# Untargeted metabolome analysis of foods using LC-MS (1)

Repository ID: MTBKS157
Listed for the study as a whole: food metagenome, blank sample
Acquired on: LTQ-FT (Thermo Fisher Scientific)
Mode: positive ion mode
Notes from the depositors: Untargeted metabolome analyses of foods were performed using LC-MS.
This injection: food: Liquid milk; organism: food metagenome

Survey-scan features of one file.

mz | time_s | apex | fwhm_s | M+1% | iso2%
1086.780 | 2745 | 1.1e5 | 18 | - | -
781.677 | 2745 | 9.4e4 | 20 | - | -
1442.841 | 2745 | 7.7e4 | 16 | 234 | -
1012.503 | 2745 | 7.1e4 | 20 | - | -
460.344 | 2745 | 7.1e4 | 15 | - | -
1155.274 | 2745 | 5.1e4 | 11 | - | -
1049.795 | 2747 | 2.4e5 | 15 | - | -
962.561 | 2747 | 2.2e5 | 18 | - | -
690.525 | 2747 | 1.7e5 | 16 | - | -
1443.094 | 2747 | 1.7e5 | 13 | - | -
962.396 | 2747 | 1.6e5 | 20 | - | -
1049.888 | 2747 | 1.5e5 | 13 | - | -
1432.908 | 2747 | 1.5e5 | 28 | - | -
1088.700 | 2747 | 1.4e5 | 27 | - | -
1155.073 | 2747 | 1.2e5 | 9 | - | -
789.168 | 2747 | 1.2e5 | 15 | - | -
1443.593 | 2747 | 1.2e5 | 14 | - | -
552.424 | 2747 | 1.2e5 | 15 | - | -
1411.200 | 2747 | 1.1e5 | 13 | - | -
838.643 | 2747 | 1.0e5 | 11 | - | -
424.945 | 2747 | 9.8e4 | 15 | - | -
1089.085 | 2747 | 9.4e4 | 11 | - | -
1154.671 | 2747 | 9.3e4 | 22 | 70 | -
394.587 | 2747 | 9.2e4 | 26 | - | -
1442.715 | 2747 | 7.5e4 | 13 | 257 | -
1051.835 | 2749 | 2.7e5 | 17 | - | -
1050.067 | 2749 | 2.1e5 | 11 | - | -
883.010 | 2749 | 2.1e5 | 18 | - | -
888.443 | 2749 | 1.4e5 | 16 | - | -
962.647 | 2749 | 1.4e5 | 14 | - | -
1050.249 | 2749 | 1.3e5 | 19 | - | -
1442.968 | 2749 | 1.2e5 | 13 | - | -
1282.977 | 2749 | 1.2e5 | 18 | - | -
1154.875 | 2749 | 1.2e5 | 20 | - | -
1052.742 | 2749 | 1.2e5 | 11 | 121 | -
1049.706 | 2749 | 1.1e5 | 13 | - | -
1052.547 | 2749 | 7.4e4 | 20 | - | -
1051.551 | 2749 | 6.2e4 | 14 | - | -
1051.430 | 2749 | 6.1e4 | 15 | - | -
1051.978 | 2751 | 2.6e5 | 17 | - | -
1052.408 | 2751 | 1.8e5 | 15 | 75 | -
962.480 | 2751 | 1.8e5 | 20 | - | -
1050.161 | 2751 | 1.6e5 | 15 | - | -
1011.013 | 2751 | 1.1e5 | 13 | - | -
1075.055 | 2751 | 9.3e4 | 17 | - | -
1052.574 | 2751 | 9.0e4 | 11 | 148 | -
962.899 | 2751 | 8.8e4 | 11 | - | -
888.826 | 2751 | 8.5e4 | 13 | - | -
1086.856 | 2751 | 8.2e4 | 29 | - | -
1282.854 | 2751 | 8.2e4 | 15 | - | -
928.639 | 2751 | 6.9e4 | 11 | - | -
1156.575 | 2751 | 6.6e4 | 17 | - | -
1052.119 | 2753 | 2.1e5 | 13 | - | -
1154.975 | 2753 | 1.0e5 | 16 | - | -
1074.931 | 2753 | 9.7e4 | 18 | - | -
1154.571 | 2753 | 9.5e4 | 13 | - | -
1089.852 | 2753 | 6.8e4 | 18 | - | -
954.826 | 2753 | 6.5e4 | 18 | - | -
859.443 | 2753 | 6.1e4 | 13 | - | -
796.049 | 2753 | 4.1e4 | 7 | - | -
830.711 | 2754 | 2.2e5 | 7 | - | -
1052.264 | 2754 | 1.8e5 | 19 | - | -
1087.549 | 2754 | 1.8e5 | 13 | - | -
1074.307 | 2754 | 1.7e5 | 11 | 73 | -
1051.692 | 2754 | 1.2e5 | 9 | - | -
888.674 | 2754 | 1.2e5 | 18 | - | -
920.730 | 2754 | 6.0e4 | 19 | - | -
857.434 | 2754 | 5.5e4 | 11 | - | -
920.664 | 2754 | 4.9e4 | 10 | - | -
1227.777 | 2756 | 3.0e5 | 13 | - | -
1228.065 | 2756 | 2.9e5 | 13 | - | -
955.050 | 2756 | 2.9e5 | 13 | - | -
1227.636 | 2756 | 2.6e5 | 17 | - | -
1432.073 | 2756 | 2.4e5 | 15 | 118 | -
1074.431 | 2756 | 2.2e5 | 11 | - | -
859.845 | 2756 | 1.9e5 | 13 | - | -
1431.911 | 2756 | 1.8e5 | 11 | 200 | -
1008.368 | 2756 | 1.6e5 | 15 | - | -
859.644 | 2756 | 1.4e5 | 13 | - | -
860.046 | 2756 | 1.4e5 | 30 | - | -
859.945 | 2756 | 1.3e5 | 31 | - | -
888.518 | 2756 | 1.0e5 | 20 | - | -
1074.179 | 2756 | 1.0e5 | 18 | 183 | -
1227.348 | 2756 | 9.5e4 | 15 | - | -
1227.143 | 2756 | 7.0e4 | 15 | 157 | -
424.939 | 2756 | 6.4e4 | 13 | - | -
1088.937 | 2756 | 4.2e4 | 11 | - | -
1227.922 | 2758 | 3.1e5 | 11 | - | -
859.745 | 2758 | 2.5e5 | 24 | - | -
1074.556 | 2758 | 2.0e5 | 13 | - | -
1228.208 | 2758 | 2.0e5 | 17 | - | -
955.495 | 2758 | 1.8e5 | 17 | - | -
954.938 | 2758 | 1.1e5 | 22 | 246 | -
955.717 | 2758 | 1.1e5 | 13 | - | -
1296.327 | 2758 | 8.9e4 | 17 | 126 | -
1228.495 | 2758 | 8.8e4 | 15 | - | -
1433.077 | 2758 | 8.6e4 | 18 | - | -
891.249 | 2758 | 8.4e4 | 34 | - | -
963.081 | 2758 | 6.8e4 | 13 | - | -
1433.240 | 2758 | 6.7e4 | 9 | - | -
